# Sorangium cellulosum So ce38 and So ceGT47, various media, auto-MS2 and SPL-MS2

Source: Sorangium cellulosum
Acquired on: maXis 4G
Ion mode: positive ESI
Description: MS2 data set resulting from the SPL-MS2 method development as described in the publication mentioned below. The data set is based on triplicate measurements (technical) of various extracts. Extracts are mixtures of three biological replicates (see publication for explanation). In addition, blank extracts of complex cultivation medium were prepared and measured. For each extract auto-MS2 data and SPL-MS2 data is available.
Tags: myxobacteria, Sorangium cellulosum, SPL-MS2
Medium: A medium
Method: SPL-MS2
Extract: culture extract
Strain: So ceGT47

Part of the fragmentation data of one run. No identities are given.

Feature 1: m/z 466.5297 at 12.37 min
mz,intensity
272.1293,6
294.2791,6
325.2737,100
326.2768,27
327.2793,6
455.1858,4

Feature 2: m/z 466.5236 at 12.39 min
mz,intensity
294.2788,9
325.2734,100
326.2754,24
327.2794,5

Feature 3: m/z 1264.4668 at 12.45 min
mz,intensity
460.2140,3
578.3281,9
579.3300,4
596.3394,67
597.3428,25
598.3424,8
614.3511,100
615.3535,36
616.3531,12

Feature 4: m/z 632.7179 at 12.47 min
mz,intensity
250.1266,100
251.1293,15
278.1213,23
354.1880,12
460.2146,17
578.3291,18
596.3403,33
597.3430,13
614.3510,29
615.3533,11

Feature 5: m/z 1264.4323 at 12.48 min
mz,intensity
250.1260,8
460.2129,5
560.3170,4
578.3279,11
596.3391,68
597.3414,30
598.3411,8
614.3503,100
615.3529,38
616.3527,10

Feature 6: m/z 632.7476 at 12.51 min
mz,intensity
250.1264,100
251.1287,17
278.1206,25
354.1882,17
460.2134,27
578.3285,23
596.3384,42
597.3419,15
614.3491,35
615.3523,16

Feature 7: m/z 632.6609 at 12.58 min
mz,intensity
222.0943,14
250.1258,100
251.1289,16
278.1205,21
354.1877,17
372.1980,19
578.3283,24
596.3386,30
597.3405,15
614.3492,15

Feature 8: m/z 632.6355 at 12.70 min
mz,intensity
250.1257,100
251.1291,17
278.1207,31
442.2046,15
460.2135,26
578.3288,26
596.3387,44
597.3414,14
614.3486,40
615.3522,18

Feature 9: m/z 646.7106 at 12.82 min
mz,intensity
250.1261,100
251.1286,20
278.1203,17
386.2137,13
456.2182,11
474.2281,15
592.3434,22
610.3541,36
611.3580,14
628.3651,25

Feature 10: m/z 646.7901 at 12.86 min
mz,intensity
250.1261,100
251.1295,18
278.1206,22
368.2038,13
386.2135,15
474.2290,22
592.3436,25
610.3542,37
611.3572,18
628.3655,28

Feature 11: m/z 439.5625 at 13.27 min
mz,intensity
189.1647,74
209.1334,100
213.1641,87
223.1479,88
225.1633,86
237.1637,81
239.1796,89
251.1800,85
353.2101,90
421.2729,85

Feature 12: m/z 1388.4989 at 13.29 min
mz,intensity
193.1586,32
343.1886,48
421.2723,32
439.2827,85
440.2863,28
457.2937,100
817.4872,21
913.5816,50
914.5847,33
931.5880,35

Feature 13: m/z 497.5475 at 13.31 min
mz,intensity
239.1031,13
269.1501,10
325.2739,37
357.2019,9
365.2440,25
383.1821,13
401.1917,100
402.1952,24
417.1550,10
479.2753,9

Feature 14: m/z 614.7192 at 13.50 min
mz,intensity
250.1263,100
251.1294,14
268.1364,21
278.1211,24
442.2027,22
460.2139,46
461.2183,11
578.3270,14
596.3391,66
597.3426,32

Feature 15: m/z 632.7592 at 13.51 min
mz,intensity
250.1267,100
251.1295,17
268.1369,22
278.1212,22
442.2038,22
460.2147,42
461.2170,13
596.3401,49
597.3432,23
614.3500,27

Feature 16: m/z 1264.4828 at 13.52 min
mz,intensity
460.2146,5
596.3400,45
597.3428,17
598.3421,4
614.3513,100
615.3539,37
616.3530,10
617.3531,3

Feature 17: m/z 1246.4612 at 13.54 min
mz,intensity
596.3383,22
597.3422,6
614.3499,100
615.3524,45
616.3542,12
617.3510,3

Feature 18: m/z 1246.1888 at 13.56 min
mz,intensity
596.3375,16
597.3401,6
614.3490,100
615.3521,47
616.3538,14
617.3490,4
632.3613,31
633.3647,10
634.3629,4
1221.9937,4

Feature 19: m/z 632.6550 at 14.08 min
mz,intensity
250.1261,100
251.1292,18
278.1210,27
354.1880,25
372.1991,24
460.2137,22
578.3275,50
579.3314,18
596.3389,73
597.3405,24

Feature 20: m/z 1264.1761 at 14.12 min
mz,intensity
560.3182,4
578.3276,11
579.3303,4
596.3397,100
597.3425,40
598.3428,11
614.3505,66
615.3526,27
616.3528,8

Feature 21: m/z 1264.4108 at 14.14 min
mz,intensity
578.3281,11
579.3326,4
596.3398,100
597.3427,36
598.3430,13
614.3502,66
615.3535,23
616.3525,8
632.3608,11
633.3644,4

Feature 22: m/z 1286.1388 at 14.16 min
mz,intensity
596.3392,8
614.3479,5
654.3420,100
655.3470,51
656.3483,17
657.3409,4
688.2825,5

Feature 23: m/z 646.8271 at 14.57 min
mz,intensity
250.1258,100
251.1288,19
386.2133,24
456.2188,22
474.2289,20
574.3325,24
592.3444,72
593.3466,38
610.3542,97
611.3579,56

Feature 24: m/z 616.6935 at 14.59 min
mz,intensity
250.1261,88
266.1210,12
268.1368,25
278.1208,15
426.2090,36
444.2195,100
445.2222,30
580.3436,20
598.3551,61
599.3592,26

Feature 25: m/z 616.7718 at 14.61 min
mz,intensity
250.1263,85
268.1366,25
278.1207,17
426.2086,32
427.2122,14
444.2197,100
445.2225,28
580.3438,23
598.3556,72
599.3580,27

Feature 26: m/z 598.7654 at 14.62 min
mz,intensity
250.1261,79
251.1294,12
266.1209,15
268.1362,20
278.1213,18
426.2099,35
444.2192,100
445.2213,25
580.3434,29
581.3464,16

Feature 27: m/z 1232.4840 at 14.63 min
mz,intensity
444.2199,23
445.2216,4
562.3333,5
580.3428,13
581.3489,6
598.3550,100
599.3570,42
600.3589,13

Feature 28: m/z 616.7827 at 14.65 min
mz,intensity
250.1257,74
251.1290,18
268.1369,37
278.1206,19
426.2086,39
444.2184,100
445.2230,30
580.3433,23
598.3552,67
599.3571,27

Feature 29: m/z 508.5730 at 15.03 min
mz,intensity
336.3253,12
337.3294,6
355.2833,4
367.3199,100
368.3230,25
369.3280,6
377.2633,4

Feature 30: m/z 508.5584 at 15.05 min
mz,intensity
216.0627,5
293.2899,4
336.3264,10
337.2731,7
355.2848,5
367.3201,100
368.3234,30
369.3264,7
377.2657,5
383.2418,4
